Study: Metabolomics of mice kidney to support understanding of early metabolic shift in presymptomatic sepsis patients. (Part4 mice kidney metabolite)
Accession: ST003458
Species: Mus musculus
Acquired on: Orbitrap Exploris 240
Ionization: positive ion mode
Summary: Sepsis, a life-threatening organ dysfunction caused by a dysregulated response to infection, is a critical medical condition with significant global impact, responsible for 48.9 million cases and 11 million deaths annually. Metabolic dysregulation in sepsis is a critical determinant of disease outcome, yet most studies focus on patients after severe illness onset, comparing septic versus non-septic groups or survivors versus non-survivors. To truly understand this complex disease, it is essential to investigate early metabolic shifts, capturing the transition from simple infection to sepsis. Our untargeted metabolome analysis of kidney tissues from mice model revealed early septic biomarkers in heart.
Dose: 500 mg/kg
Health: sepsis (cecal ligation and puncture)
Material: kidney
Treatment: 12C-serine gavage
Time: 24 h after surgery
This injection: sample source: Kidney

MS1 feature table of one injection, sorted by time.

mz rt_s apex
753.146 397 3.5e5
713.371 397 3.0e5
599.360 397 2.9e5
187.096 397 2.8e5
255.132 398 1.8e6
373.245 398 1.7e6
693.428 398 1.2e6
623.842 398 1.1e6
553.660 398 1.0e6
580.070 398 6.6e5
806.895 398 6.2e5
503.298 398 6.1e5
772.756 398 6.0e5
395.227 398 5.5e5
335.127 398 4.7e5
579.818 398 4.7e5
829.986 398 4.0e5
624.344 398 4.0e5
402.291 398 3.9e5
586.341 398 2.9e5
346.180 399 1.4e6
399.128 399 1.1e6
76.039 399 1.0e6
334.179 399 9.9e5
623.592 399 7.2e5
327.137 399 6.7e5
216.063 399 6.4e5
831.617 399 5.9e5
500.249 399 5.0e5
831.217 399 5.0e5
478.266 399 5.0e5
283.126 399 4.3e5
356.162 399 4.2e5
704.070 399 3.6e5
336.226 399 3.4e5
612.647 399 3.0e5
436.737 399 2.9e5
423.224 399 2.7e5
437.239 399 2.7e5
642.372 399 1.4e6
754.918 399 9.9e5
675.387 399 9.6e5
413.276 399 7.9e5
665.022 399 7.7e5
212.118 399 5.5e5
585.367 399 5.3e5
359.229 399 5.2e5
384.174 399 4.5e5
410.258 399 4.1e5
350.206 399 3.4e5
608.798 399 3.4e5
281.099 399 3.2e5
435.257 399 3.2e5
267.180 399 3.1e5
680.367 399 3.0e5
381.211 399 2.4e5
203.139 400 1.8e6
853.476 400 1.0e6
318.202 400 9.0e5
225.121 400 8.5e5
708.740 400 8.0e5
598.657 400 7.1e5
516.339 400 6.4e5
486.292 400 5.8e5
816.961 400 5.2e5
443.251 400 4.5e5
794.468 400 3.6e5
419.232 400 3.0e5
508.275 400 3.0e5
243.134 400 2.9e5
143.118 400 2.7e5
340.184 400 2.5e5
290.150 401 1.5e6
825.954 401 1.1e6
308.161 401 7.9e5
458.297 401 5.1e5
435.274 401 5.1e5
639.402 401 4.5e5
474.282 401 4.4e5
602.833 401 4.3e5
346.197 401 4.1e5
392.218 401 3.3e5
605.321 401 3.0e5
888.476 401 2.6e5
734.431 401 1.6e6
463.751 401 1.2e6
261.144 401 1.1e6
568.831 401 1.0e6
601.356 401 8.3e5
172.097 401 7.3e5
560.402 401 6.7e5
185.128 401 6.1e5
424.729 401 5.5e5
566.694 401 4.9e5
283.142 401 4.3e5
633.365 401 4.2e5
474.952 401 4.1e5
199.180 401 4.0e5
640.293 401 3.9e5
715.393 401 3.5e5
